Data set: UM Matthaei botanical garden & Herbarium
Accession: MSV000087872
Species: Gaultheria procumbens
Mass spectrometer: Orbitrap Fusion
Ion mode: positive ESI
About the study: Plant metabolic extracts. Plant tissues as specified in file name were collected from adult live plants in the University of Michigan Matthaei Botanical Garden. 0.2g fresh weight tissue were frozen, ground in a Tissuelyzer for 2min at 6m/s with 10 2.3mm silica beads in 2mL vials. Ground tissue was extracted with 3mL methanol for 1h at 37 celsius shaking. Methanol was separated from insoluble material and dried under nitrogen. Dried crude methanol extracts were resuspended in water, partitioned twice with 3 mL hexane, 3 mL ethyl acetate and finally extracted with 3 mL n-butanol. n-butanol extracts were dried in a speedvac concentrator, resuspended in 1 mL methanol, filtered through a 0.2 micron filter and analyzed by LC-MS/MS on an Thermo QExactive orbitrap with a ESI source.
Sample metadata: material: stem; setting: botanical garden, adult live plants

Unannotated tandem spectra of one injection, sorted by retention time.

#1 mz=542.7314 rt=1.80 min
|m/z (Th)|rel_int [%]|
|-----|-----|
|206.8859|100|
|122.9247|63|
|290.8474|28|

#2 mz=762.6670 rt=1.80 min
|m/z (Th)|rel_int [%]|
|-----|-----|
|274.8734|100|
|290.8469|94|
|206.8860|92|
|122.9248|61|
|190.9120|27|
|358.8352|11|
|442.7991|6|
|638.7447|6|
|241.9098|6|
|258.9012|5|
|656.5614|5|
|459.0978|5|
|246.2702|4|

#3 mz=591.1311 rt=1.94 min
|m/z (Th)|rel_int [%]|
|-----|-----|
|315.0474|100|
|591.1315|55|
|314.0759|8|
|305.0706|7|
|315.0766|4|
|306.0734|3|
|248.0549|3|
|333.0492|2|

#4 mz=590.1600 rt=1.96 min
|m/z (Th)|rel_int [%]|
|-----|-----|
|314.0757|100|
|305.0704|96|
|248.0545|24|
|296.0653|16|
|239.0492|10|
|133.0497|8|
|443.1129|6|
|452.1181|5|
|233.0497|5|
|333.0485|5|
|115.0392|3|
|127.0390|3|
|97.0289|3|
|182.0337|3|
|351.0600|3|
|85.0289|3|
|224.0446|2|
|191.0387|2|

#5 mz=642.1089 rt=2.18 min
|m/z (Th)|rel_int [%]|
|-----|-----|
|378.0244|100|
|348.0134|16|
|275.9931|16|
|245.9823|10|
|215.9715|9|
|263.9922|8|
|278.0080|7|
|290.0079|7|
|366.0241|6|
|299.9921|6|
|311.9912|5|
|169.9667|5|
|271.9972|4|
|510.0772|4|
|409.3867|3|
|516.4221|3|
|187.9763|3|
|330.0034|3|

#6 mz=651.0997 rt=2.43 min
|m/z (Th)|rel_int [%]|
|-----|-----|
|327.0382|100|
|453.0698|91|
|345.0500|27|
|334.7784|20|
|309.0287|20|
|291.0178|14|
|363.0149|12|
|225.0083|8|
|334.7365|8|
|201.0075|7|
|82.9309|7|
|154.8980|6|
|621.8499|5|
|153.9027|5|
|156.1199|5|
|52.0814|5|

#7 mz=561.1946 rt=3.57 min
|m/z (Th)|rel_int [%]|
|-----|-----|
|561.1896|100|
|399.1414|21|
|334.7452|11|
|351.1040|6|
|381.2003|4|
|82.9308|4|
|334.7081|4|
|403.7082|3|
|334.8070|3|
|217.1205|3|
|82.9360|3|
|231.7563|3|
|115.1438|3|
|140.9221|3|

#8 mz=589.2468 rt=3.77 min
|m/z (Th)|rel_int [%]|
|-----|-----|
|427.0661|100|
|589.2465|98|
|127.0390|30|
|301.0327|8|
|302.0424|7|
|334.7456|4|
|273.0387|3|

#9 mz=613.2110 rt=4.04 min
|m/z (Th)|rel_int [%]|
|-----|-----|
|451.1576|100|
|613.2073|58|
|334.7538|18|
|334.7174|9|
|520.2161|7|
|601.4186|7|
|139.0056|6|
|76.9780|6|
|82.9271|6|
|131.9516|5|
|58.9049|5|

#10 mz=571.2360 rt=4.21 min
|m/z (Th)|rel_int [%]|
|-----|-----|
|571.2355|100|
|219.1014|32|
|220.1045|29|
|451.9517|4|
|375.7954|4|
|487.2717|4|
|57.9459|4|
|77.0964|3|
|201.8651|3|

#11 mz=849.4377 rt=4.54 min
|m/z (Th)|rel_int [%]|
|-----|-----|
|849.4360|100|
|507.3228|12|
|147.0443|12|
|491.3244|11|
|746.3108|8|
|206.1413|7|
|334.7731|6|
|435.2657|6|
|121.0291|6|
|150.1142|5|
|183.9509|5|
|540.8693|5|
|315.8696|5|
|277.2918|5|
|352.9106|5|
|88.8949|5|
|185.1136|5|
|94.9271|4|

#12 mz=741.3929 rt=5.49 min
|m/z (Th)|rel_int [%]|
|-----|-----|
|741.3947|100|
|697.4055|46|
|255.2105|12|
|579.3889|6|
|273.2210|4|
|435.2738|2|
|655.3947|2|
|145.0496|2|
|399.3260|2|
|417.3355|2|

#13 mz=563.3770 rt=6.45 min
|m/z (Th)|rel_int [%]|
|-----|-----|
|177.0883|100|
|207.0990|95|
|253.1409|73|
|223.1305|48|
|283.1519|24|
|334.7814|19|
|193.1202|11|
|329.1926|10|
|369.2222|9|
|334.7437|8|
|335.1196|7|
|423.2879|6|
|82.9259|5|
|213.0620|4|
|68.8857|4|

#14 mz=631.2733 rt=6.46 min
|m/z (Th)|rel_int [%]|
|-----|-----|
|631.2724|100|
|469.2213|30|
|334.8566|11|
|334.8177|8|
|379.1367|7|
|195.1032|4|
|135.9754|4|
|288.2109|4|

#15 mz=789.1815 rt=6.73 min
|m/z (Th)|rel_int [%]|
|-----|-----|
|121.0286|100|
|147.0443|53|
|334.8266|11|
|334.8924|6|
|670.5298|4|
|130.8981|3|
|82.8765|3|
|66.0681|3|

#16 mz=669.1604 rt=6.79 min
|m/z (Th)|rel_int [%]|
|-----|-----|
|147.0441|100|
|121.0287|79|
|334.8451|10|
|334.8850|7|
|662.2982|5|
|214.8856|5|
|378.4064|4|
|456.4421|4|
|160.1104|3|
|139.8697|3|
|61.0298|3|
|50.0278|3|

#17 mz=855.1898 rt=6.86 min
|m/z (Th)|rel_int [%]|
|-----|-----|
|147.0442|100|
|121.0288|53|
|855.1909|25|
|691.1409|24|
|143.0106|10|
|269.0404|7|
|561.1633|7|
|164.1592|7|
|504.8022|6|
|395.3252|6|
|169.0259|5|
|69.9757|5|

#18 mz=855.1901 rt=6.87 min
|m/z (Th)|rel_int [%]|
|-----|-----|
|147.0441|100|
|121.0287|34|
|855.1855|21|
|691.1359|20|
|717.1600|14|
|433.0915|7|
|143.0102|5|
|407.0716|5|
|267.0069|4|
|169.0253|3|
|94.1217|3|
|70.9625|3|

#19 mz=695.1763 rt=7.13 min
|m/z (Th)|rel_int [%]|
|-----|-----|
|147.0441|100|
|121.0289|26|
|334.8184|11|
|597.4856|11|
|334.8900|10|
|334.8573|9|
|490.7758|8|
|670.4810|7|
|133.0856|6|
|82.0146|6|
|360.7935|6|
|198.9503|6|
|193.0483|6|
|82.9211|5|
|173.0675|5|

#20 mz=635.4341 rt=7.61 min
|m/z (Th)|rel_int [%]|
|-----|-----|
|177.0883|100|
|223.1301|84|
|207.0988|45|
|253.1408|37|
|193.1195|34|
|179.1038|34|
|163.0726|25|
|239.1252|21|
|255.1560|8|
|209.1142|7|
|285.1659|6|
|131.1064|5|
|293.1727|5|
|269.1351|5|
|325.1985|4|
|269.1721|4|
|59.0499|3|
|251.1249|3|

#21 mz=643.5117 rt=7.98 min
|m/z (Th)|rel_int [%]|
|-----|-----|
|177.0884|100|
|337.2345|74|
|193.1197|55|
|497.3810|51|
|353.2660|6|
|209.1513|4|
|265.1766|4|
|409.2907|4|
|355.2448|2|

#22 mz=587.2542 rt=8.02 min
|m/z (Th)|rel_int [%]|
|-----|-----|
|98.9846|100|
|227.0833|76|
|155.0468|21|
|135.0806|14|
|161.0961|14|
|211.1096|10|
|177.0883|7|
|337.2346|4|
|441.3212|3|
|95.0860|2|
